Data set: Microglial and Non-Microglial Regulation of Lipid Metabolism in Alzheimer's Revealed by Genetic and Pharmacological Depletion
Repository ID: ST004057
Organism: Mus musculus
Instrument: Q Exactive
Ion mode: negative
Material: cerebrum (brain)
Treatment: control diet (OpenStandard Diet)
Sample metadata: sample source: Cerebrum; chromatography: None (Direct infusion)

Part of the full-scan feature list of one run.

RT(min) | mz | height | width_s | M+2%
0.45 | 841.531 | 4.1e4 | 4 | -
0.45 | 736.483 | 4.1e4 | 3 | -
0.45 | 737.491 | 3.9e4 | 4 | -
0.45 | 749.992 | 3.9e4 | 3 | -
0.45 | 739.000 | 3.5e4 | 3 | -
0.45 | 820.559 | 2.9e4 | 4 | -
0.45 | 748.984 | 2.8e4 | 3 | -
0.45 | 760.484 | 2.8e4 | 6 | -
0.45 | 735.477 | 2.8e4 | 3 | -
0.45 | 776.556 | 2.7e4 | 4 | -
0.45 | 666.341 | 2.6e4 | 3 | -
0.45 | 658.443 | 2.4e4 | 3 | -
0.45 | 863.654 | 2.1e4 | 6 | -
0.45 | 669.344 | 2.0e4 | 3 | -
0.45 | 779.575 | 1.9e4 | 6 | -
0.45 | 607.359 | 1.9e4 | 5 | -
0.45 | 837.579 | 1.6e4 | 7 | -
0.45 | 762.345 | 1.6e4 | 28 | -
0.45 | 659.275 | 1.6e4 | 5 | -
0.45 | 836.615 | 1.5e4 | 13 | -
0.46 | 726.498 | 2.5e4 | 4 | -
0.46 | 792.526 | 1.7e4 | 24 | -
0.46 | 558.330 | 1.6e4 | 5 | -
0.50 | 901.541 | 1.8e4 | 18 | -
0.53 | 735.977 | 1.7e4 | 8 | -
0.56 | 850.521 | 2.2e4 | 18 | -
0.57 | 834.559 | 2.2e4 | 16 | -
0.61 | 747.477 | 1.5e4 | 9 | -
0.74 | 559.294 | 4.6e4 | 42 | -
0.74 | 623.350 | 4.2e4 | 20 | -
0.74 | 780.528 | 1.8e4 | 5 | -
0.74 | 744.950 | 1.6e4 | 14 | -
0.74 | 794.507 | 1.6e4 | 5 | -
0.75 | 812.536 | 2.7e4 | 16 | -
0.75 | 710.948 | 1.5e4 | 30 | -
0.79 | 737.492 | 3.6e4 | 19 | -
0.79 | 909.588 | 2.9e4 | 18 | -
0.79 | 603.270 | 2.0e4 | 19 | -
0.79 | 866.566 | 1.9e4 | 16 | -
0.79 | 601.513 | 1.6e4 | 5 | -
0.80 | 621.353 | 1.2e5 | 16 | -
0.80 | 840.527 | 6.4e4 | 17 | -
0.80 | 821.537 | 6.2e4 | 18 | -
0.80 | 605.226 | 6.0e4 | 19 | -
0.80 | 777.510 | 5.8e4 | 17 | -
0.80 | 601.406 | 5.5e4 | 19 | -
0.80 | 645.432 | 5.1e4 | 20 | 36
0.80 | 661.427 | 5.0e4 | 20 | -
0.80 | 749.492 | 4.9e4 | 4 | -
0.80 | 573.375 | 4.6e4 | 20 | -
0.80 | 891.640 | 4.3e4 | 13 | -
0.80 | 731.236 | 3.8e4 | 19 | 56
0.80 | 817.532 | 3.6e4 | 20 | -
0.80 | 715.266 | 3.5e4 | 13 | -
0.80 | 793.505 | 3.1e4 | 17 | -
0.80 | 666.341 | 2.6e4 | 16 | -
0.80 | 727.506 | 2.5e4 | 7 | -
0.80 | 834.558 | 2.4e4 | 14 | -
0.80 | 695.259 | 2.4e4 | 18 | -
0.80 | 827.516 | 2.4e4 | 21 | -
0.80 | 860.589 | 2.3e4 | 8 | -
0.80 | 842.544 | 2.2e4 | 17 | -
0.80 | 619.398 | 1.6e4 | 8 | -
0.80 | 876.619 | 1.6e4 | 4 | -
0.80 | 750.481 | 1.6e4 | 13 | -
0.81 | 689.458 | 6.3e4 | 20 | -
0.81 | 733.484 | 6.2e4 | 17 | -
0.81 | 748.521 | 5.2e4 | 6 | -
0.81 | 714.273 | 4.8e4 | 16 | -
0.81 | 705.453 | 4.3e4 | 18 | -
0.81 | 726.498 | 2.7e4 | 17 | -
0.81 | 820.559 | 2.6e4 | 18 | -
0.81 | 776.556 | 2.4e4 | 19 | -
0.81 | 647.346 | 2.3e4 | 43 | -
0.81 | 774.526 | 2.0e4 | 7 | -
0.81 | 997.640 | 2.0e4 | 8 | -
0.81 | 659.535 | 1.9e4 | 18 | -
0.81 | 658.443 | 1.7e4 | 5 | -
0.81 | 624.353 | 1.7e4 | 7 | -
0.81 | 751.474 | 1.6e4 | 6 | -
0.82 | 806.543 | 3.1e4 | 14 | -
0.82 | 748.984 | 2.8e4 | 15 | -
0.82 | 725.489 | 2.0e4 | 7 | -
0.82 | 977.783 | 1.8e4 | 17 | -
0.82 | 881.557 | 1.7e4 | 19 | -
0.82 | 773.992 | 1.7e4 | 27 | -
0.83 | 760.484 | 2.7e4 | 10 | -
0.83 | 649.384 | 2.5e4 | 23 | -
0.83 | 683.468 | 2.0e4 | 19 | -
0.83 | 700.937 | 2.0e4 | 12 | -
0.83 | 992.415 | 1.7e4 | 5 | -
0.83 | 772.483 | 1.7e4 | 8 | -
0.83 | 598.494 | 1.7e4 | 20 | -
0.84 | 607.223 | 4.2e4 | 15 | -
0.84 | 713.370 | 2.5e4 | 18 | -
0.84 | 735.977 | 2.0e4 | 16 | -
0.84 | 706.456 | 1.9e4 | 10 | -
0.84 | 595.271 | 1.9e4 | 19 | -
0.85 | 713.270 | 1.0e5 | 18 | -
0.85 | 617.401 | 4.6e4 | 15 | -
0.85 | 761.491 | 3.8e4 | 14 | -
0.85 | 778.573 | 2.6e4 | 18 | -
0.85 | 880.508 | 2.4e4 | 15 | -
0.85 | 662.430 | 2.1e4 | 15 | -
0.85 | 602.409 | 1.7e4 | 18 | -
0.85 | 575.371 | 1.7e4 | 7 | -
0.85 | 748.523 | 4.5e4 | 22 | -
0.85 | 865.561 | 3.9e4 | 16 | -
0.85 | 749.478 | 3.5e4 | 16 | -
0.85 | 557.380 | 3.3e4 | 19 | -
0.85 | 791.936 | 2.9e4 | 7 | -
0.85 | 669.344 | 2.6e4 | 16 | -
0.85 | 658.937 | 2.5e4 | 6 | -
0.85 | 835.622 | 2.4e4 | 12 | -
0.85 | 822.540 | 2.4e4 | 20 | -
0.85 | 750.933 | 2.3e4 | 10 | -
0.85 | 579.408 | 2.0e4 | 18 | -
0.85 | 803.516 | 2.0e4 | 21 | -
0.85 | 716.270 | 1.8e4 | 18 | -
0.85 | 803.560 | 1.5e4 | 13 | -
0.86 | 817.577 | 3.2e4 | 26 | -
0.86 | 736.985 | 2.9e4 | 9 | -
0.86 | 788.521 | 2.3e4 | 9 | -
0.86 | 586.494 | 2.1e4 | 26 | -
0.86 | 863.608 | 2.1e4 | 35 | -
0.86 | 861.638 | 2.1e4 | 29 | -
0.86 | 780.528 | 1.8e4 | 10 | -
0.86 | 971.764 | 1.8e4 | 20 | -
0.86 | 663.423 | 1.7e4 | 8 | -
0.86 | 615.193 | 1.5e4 | 5 | -
0.87 | 844.559 | 5.2e4 | 17 | -
0.87 | 724.482 | 2.9e4 | 10 | -
0.87 | 748.483 | 2.8e4 | 18 | -
0.87 | 953.614 | 2.6e4 | 16 | -
0.87 | 580.278 | 2.1e4 | 16 | -
0.87 | 639.234 | 2.0e4 | 21 | -
0.87 | 628.908 | 1.6e4 | 10 | -
0.88 | 691.454 | 2.3e4 | 19 | -
0.88 | 714.369 | 2.0e4 | 18 | -
0.88 | 724.264 | 1.9e4 | 23 | -
0.88 | 723.476 | 1.7e4 | 8 | -
0.89 | 874.927 | 1.8e4 | 3 | -
0.90 | 600.943 | 2.0e4 | 13 | -
0.90 | 924.923 | 1.9e4 | 4 | -
0.91 | 772.984 | 1.6e4 | 7 | -
0.93 | 791.936 | 2.7e4 | 5 | -
0.93 | 942.418 | 1.6e4 | 5 | -
0.95 | 738.503 | 2.2e4 | 7 | -
0.95 | 710.444 | 1.9e4 | 6 | -
0.97 | 845.562 | 2.9e4 | 16 | -
0.97 | 618.963 | 1.9e4 | 17 | -
1.00 | 668.960 | 1.8e4 | 8 | -
1.01 | 728.008 | 1.9e4 | 2 | -
1.05 | 718.463 | 2.3e4 | 18 | -
1.05 | 594.960 | 1.6e4 | 20 | -
1.07 | 735.399 | 1.5e4 | 8 | -
1.10 | 797.528 | 1.9e4 | 19 | -
1.10 | 726.498 | 1.9e4 | 8 | -
1.11 | 740.424 | 2.4e4 | 18 | -
1.11 | 807.532 | 1.6e4 | 6 | -
1.12 | 691.373 | 1.8e4 | 22 | -
1.12 | 774.526 | 1.7e4 | 16 | -
1.13 | 747.476 | 1.7e4 | 5 | -
1.15 | 741.940 | 4.8e4 | 9 | -
1.15 | 834.559 | 2.6e4 | 15 | -
1.15 | 962.970 | 1.6e4 | 15 | -
1.15 | 861.891 | 1.5e4 | 3 | -
1.16 | 603.320 | 4.0e4 | 36 | -
1.16 | 850.521 | 2.5e4 | 18 | -
1.16 | 744.950 | 2.5e4 | 26 | -
1.16 | 772.984 | 2.3e4 | 6 | -
1.16 | 728.008 | 2.0e4 | 6 | -
1.16 | 735.977 | 1.8e4 | 6 | -
1.16 | 724.985 | 1.6e4 | 8 | -
1.16 | 971.940 | 1.6e4 | 12 | -
1.17 | 798.482 | 1.7e4 | 5 | -
1.19 | 552.191 | 2.1e4 | 4 | -
1.19 | 822.540 | 2.0e4 | 8 | -
1.19 | 924.928 | 2.0e4 | 7 | -
1.19 | 864.566 | 1.9e4 | 10 | -
1.19 | 757.381 | 1.5e4 | 3 | -
1.21 | 786.928 | 1.6e4 | 7 | -
1.22 | 894.887 | 2.2e4 | 3 | -
1.22 | 669.344 | 1.7e4 | 6 | -
1.22 | 831.534 | 1.6e4 | 12 | -
1.24 | 921.926 | 1.9e4 | 5 | -
1.24 | 863.654 | 1.6e4 | 4 | -
1.24 | 893.534 | 1.5e4 | 4 | -
1.25 | 694.953 | 2.0e4 | 35 | -
1.26 | 904.926 | 1.7e4 | 4 | -
1.27 | 765.524 | 1.7e4 | 4 | -
1.31 | 771.528 | 2.0e4 | 18 | -
1.31 | 715.266 | 1.8e4 | 5 | -
1.31 | 955.926 | 1.8e4 | 7 | -
1.31 | 846.525 | 1.5e4 | 5 | -
1.32 | 724.429 | 4.2e4 | 3 | -
1.32 | 812.536 | 3.2e4 | 26 | -
1.32 | 659.440 | 2.5e4 | 10 | -
1.32 | 749.478 | 2.2e4 | 8 | -
1.32 | 818.526 | 2.2e4 | 4 | -
1.32 | 785.550 | 2.1e4 | 3 | -
1.32 | 808.510 | 2.0e4 | 13 | -
1.32 | 609.452 | 5.1e4 | 8 | -
1.32 | 790.550 | 1.7e4 | 6 | -
1.33 | 670.941 | 2.9e4 | 8 | -
1.33 | 728.557 | 1.9e4 | 5 | -
1.33 | 570.962 | 1.9e4 | 10 | -
1.33 | 701.439 | 1.8e4 | 3 | -
1.33 | 586.957 | 1.8e4 | 6 | -
1.34 | 567.948 | 1.1e5 | 28 | -
1.34 | 768.437 | 3.4e4 | 27 | -
1.34 | 770.950 | 3.0e4 | 27 | -
1.34 | 806.930 | 2.9e4 | 29 | -
1.34 | 877.894 | 2.2e4 | 4 | -
1.34 | 670.956 | 2.0e4 | 20 | -
1.34 | 655.949 | 1.9e4 | 10 | -
1.34 | 814.557 | 1.7e4 | 5 | -
1.35 | 675.938 | 3.6e5 | 28 | -
1.35 | 952.833 | 2.8e5 | 178 | -
1.35 | 790.936 | 1.3e5 | 36 | -
1.35 | 890.929 | 9.7e4 | 29 | -
1.35 | 890.636 | 8.7e4 | 18 | -
1.35 | 976.925 | 6.1e4 | 54 | -
1.35 | 944.884 | 4.6e4 | 25 | -
1.35 | 910.935 | 4.3e4 | 174 | -
1.35 | 592.450 | 3.6e4 | 9 | -
1.35 | 993.923 | 2.9e4 | 7 | -
1.35 | 685.444 | 2.5e4 | 5 | -
1.35 | 720.953 | 2.1e4 | 4 | -
1.36 | 710.946 | 3.8e4 | 35 | -
1.36 | 704.942 | 2.9e4 | 9 | -
1.36 | 724.483 | 2.7e4 | 25 | -
1.36 | 904.947 | 2.6e4 | 61 | -
1.36 | 572.958 | 2.1e4 | 5 | -
1.36 | 556.964 | 2.0e4 | 7 | -
1.36 | 728.008 | 1.9e4 | 4 | -
1.36 | 604.965 | 1.7e4 | 7 | -
1.37 | 554.951 | 5.5e4 | 36 | -
1.37 | 886.920 | 4.0e4 | 23 | -
1.37 | 904.926 | 2.5e4 | 21 | -
1.38 | 992.919 | 1.9e5 | 33 | -
1.38 | 856.927 | 1.0e5 | 32 | -
1.38 | 724.943 | 9.0e4 | 37 | -
1.38 | 720.937 | 7.6e4 | 36 | -
1.38 | 756.934 | 7.5e4 | 32 | -
1.38 | 986.912 | 6.4e4 | 38 | -
1.38 | 748.522 | 4.2e4 | 21 | -
1.38 | 736.437 | 2.8e4 | 27 | -
1.38 | 744.551 | 2.2e4 | 3 | -
1.38 | 786.928 | 2.1e4 | 4 | -
1.38 | 778.573 | 2.1e4 | 7 | -
1.38 | 735.441 | 2.0e4 | 5 | -
1.38 | 706.937 | 1.9e4 | 9 | -
1.38 | 984.418 | 1.9e4 | 4 | -
1.38 | 736.948 | 1.7e4 | 7 | -
1.39 | 692.940 | 6.0e5 | 27 | -
1.39 | 659.944 | 4.7e5 | 31 | -
1.39 | 625.941 | 2.9e5 | 27 | -
1.39 | 920.843 | 2.0e5 | 196 | -
1.39 | 809.934 | 2.0e5 | 27 | -
1.39 | 690.942 | 1.7e5 | 32 | -
1.39 | 676.945 | 1.7e5 | 28 | -
1.39 | 624.951 | 1.5e5 | 40 | -
1.39 | 608.951 | 1.4e5 | 29 | -
1.39 | 726.941 | 1.3e5 | 26 | -
1.39 | 843.431 | 1.2e5 | 31 | -
1.39 | 658.947 | 1.1e5 | 26 | -
1.39 | 976.420 | 1.0e5 | 26 | -
1.39 | 874.927 | 9.5e4 | 24 | -
1.39 | 824.933 | 9.1e4 | 26 | -
1.39 | 956.920 | 8.5e4 | 30 | -
1.39 | 791.935 | 8.4e4 | 7 | -
1.39 | 924.922 | 8.3e4 | 17 | -
1.39 | 954.924 | 7.8e4 | 32 | -
1.39 | 750.933 | 7.2e4 | 28 | -
1.39 | 876.931 | 7.0e4 | 27 | -
1.39 | 650.940 | 6.8e4 | 25 | -
1.39 | 850.926 | 6.2e4 | 21 | -
1.39 | 595.913 | 5.6e4 | 27 | -
1.39 | 600.943 | 5.3e4 | 26 | -
1.39 | 674.942 | 5.2e4 | 26 | -
1.39 | 842.427 | 5.2e4 | 22 | -
1.39 | 788.941 | 4.8e4 | 26 | -
1.39 | 740.939 | 4.7e4 | 28 | -
1.39 | 933.919 | 4.6e4 | 17 | -
1.39 | 862.605 | 4.5e4 | 21 | -
1.39 | 928.888 | 4.3e4 | 4 | -
1.39 | 843.933 | 3.0e4 | 26 | -
1.39 | 736.483 | 3.0e4 | 17 | -
1.39 | 821.933 | 2.9e4 | 7 | -
1.39 | 834.428 | 2.5e4 | 4 | -
1.39 | 776.556 | 2.3e4 | 14 | -
1.39 | 938.930 | 2.0e4 | 5 | -
1.39 | 977.784 | 1.9e4 | 5 | -
1.39 | 643.445 | 1.7e5 | 27 | -
1.39 | 826.431 | 1.4e5 | 26 | -
1.39 | 859.426 | 1.2e5 | 27 | -
1.39 | 695.906 | 4.1e4 | 8 | -
1.39 | 661.904 | 3.2e4 | 27 | -
1.39 | 691.525 | 3.1e4 | 24 | -
1.39 | 620.959 | 2.8e4 | 11 | -
1.39 | 622.955 | 2.8e4 | 31 | -
1.39 | 851.428 | 2.6e4 | 8 | -
1.39 | 845.563 | 2.3e4 | 6 | -
1.39 | 576.456 | 2.3e4 | 9 | -
1.39 | 794.893 | 2.3e4 | 6 | -
1.39 | 779.400 | 2.2e4 | 3 | -
1.39 | 958.422 | 2.2e4 | 5 | -
1.39 | 860.893 | 2.1e4 | 7 | -
1.39 | 796.510 | 2.1e4 | 6 | -
1.39 | 812.396 | 2.0e4 | 5 | -
1.39 | 836.941 | 1.9e4 | 6 | -
1.39 | 934.422 | 1.9e4 | 7 | -
1.40 | 678.905 | 7.0e4 | 27 | -
1.40 | 568.449 | 3.4e4 | 7 | -
1.40 | 751.000 | 2.5e4 | 12 | -
1.40 | 770.933 | 2.0e4 | 13 | -
1.41 | 560.953 | 3.4e4 | 25 | -
1.41 | 572.959 | 2.2e4 | 16 | -
1.41 | 669.345 | 2.0e4 | 11 | -
1.42 | 792.435 | 3.8e4 | 12 | -
1.43 | 618.963 | 3.4e4 | 8 | -
1.43 | 768.953 | 1.9e4 | 13 | -
1.43 | 827.516 | 1.7e4 | 6 | -
1.45 | 960.932 | 5.6e4 | 182 | -
1.45 | 894.941 | 2.5e4 | 179 | -
1.45 | 765.524 | 2.0e4 | 8 | -
1.45 | 666.342 | 2.0e4 | 15 | -
1.46 | 610.950 | 3.3e4 | 29 | -
1.46 | 908.425 | 2.2e4 | 5 | -
1.46 | 785.550 | 2.1e4 | 8 | -
1.46 | 866.922 | 2.0e4 | 3 | -
1.46 | 718.440 | 3.8e4 | 27 | -
1.47 | 783.929 | 4.5e4 | 29 | -
1.47 | 642.447 | 3.6e4 | 17 | -
1.47 | 793.936 | 3.5e4 | 19 | -
1.48 | 574.955 | 6.6e4 | 31 | -
1.48 | 861.891 | 5.6e4 | 27 | -
1.48 | 578.912 | 5.1e4 | 23 | -
1.49 | 592.946 | 7.1e5 | 29 | -
1.49 | 559.951 | 7.0e5 | 36 | -
1.49 | 642.943 | 6.7e5 | 29 | -
1.49 | 759.937 | 2.8e5 | 27 | -
1.49 | 941.917 | 2.1e5 | 26 | -
1.49 | 580.961 | 1.7e5 | 35 | -
1.49 | 558.953 | 1.6e5 | 28 | -
1.49 | 591.949 | 1.1e5 | 29 | -
1.49 | 634.946 | 9.7e4 | 27 | -
1.49 | 854.931 | 8.3e4 | 36 | -
1.49 | 852.840 | 5.9e4 | 178 | -
1.49 | 860.938 | 5.8e4 | 178 | -
1.49 | 900.923 | 5.8e4 | 24 | -
1.49 | 878.892 | 5.3e4 | 16 | -
1.49 | 840.932 | 4.9e4 | 25 | -
1.49 | 585.451 | 4.1e4 | 26 | -
1.49 | 635.447 | 3.2e4 | 26 | -
1.49 | 730.951 | 3.0e4 | 28 | -
1.49 | 566.951 | 2.8e4 | 37 | -
1.49 | 910.891 | 2.7e4 | 4 | -
1.49 | 821.934 | 2.6e4 | 23 | -
1.49 | 755.943 | 2.6e4 | 33 | -
1.49 | 677.908 | 2.5e4 | 13 | -
1.49 | 810.897 | 2.5e4 | 8 | -
1.49 | 694.909 | 2.2e4 | 6 | -
1.49 | 586.494 | 1.9e4 | 12 | -
1.49 | 725.438 | 1.8e4 | 4 | -
1.50 | 986.834 | 9.8e5 | 194 | -
1.50 | 609.947 | 6.6e5 | 31 | -
1.50 | 742.937 | 5.3e5 | 27 | 3
1.50 | 775.932 | 4.4e5 | 27 | -
1.50 | 825.929 | 4.3e5 | 27 | -
1.50 | 725.935 | 4.3e5 | 27 | -
1.50 | 709.941 | 3.8e5 | 27 | -
1.50 | 576.952 | 3.3e5 | 28 | -
1.50 | 842.930 | 3.3e5 | 26 | -
1.50 | 626.948 | 2.8e5 | 27 | -
1.50 | 958.917 | 2.8e5 | 27 | -
1.50 | 925.922 | 2.7e5 | 27 | -
1.50 | 808.928 | 2.6e5 | 27 | -
1.50 | 975.919 | 2.3e5 | 18 | -
1.50 | 886.841 | 2.1e5 | 194 | -
1.50 | 743.438 | 1.7e5 | 27 | -
1.50 | 708.934 | 1.6e5 | 24 | -
1.50 | 891.921 | 1.5e5 | 26 | -
1.50 | 691.943 | 1.4e5 | 27 | -
1.50 | 726.437 | 1.4e5 | 26 | -
1.50 | 876.427 | 1.4e5 | 26 | -
1.50 | 841.925 | 1.2e5 | 26 | -
1.50 | 584.949 | 1.2e5 | 39 | -
1.50 | 959.419 | 1.2e5 | 25 | -
1.50 | 909.926 | 1.0e5 | 26 | -
1.50 | 774.935 | 8.0e4 | 26 | -
1.50 | 992.415 | 7.8e4 | 14 | -
1.50 | 627.450 | 7.3e4 | 27 | -
1.50 | 767.935 | 7.2e4 | 21 | -
1.50 | 943.425 | 7.0e4 | 27 | -
1.50 | 728.902 | 6.6e4 | 16 | -
1.50 | 936.935 | 6.0e4 | 177 | -
1.50 | 828.896 | 5.3e4 | 18 | -
1.50 | 867.928 | 5.1e4 | 12 | -
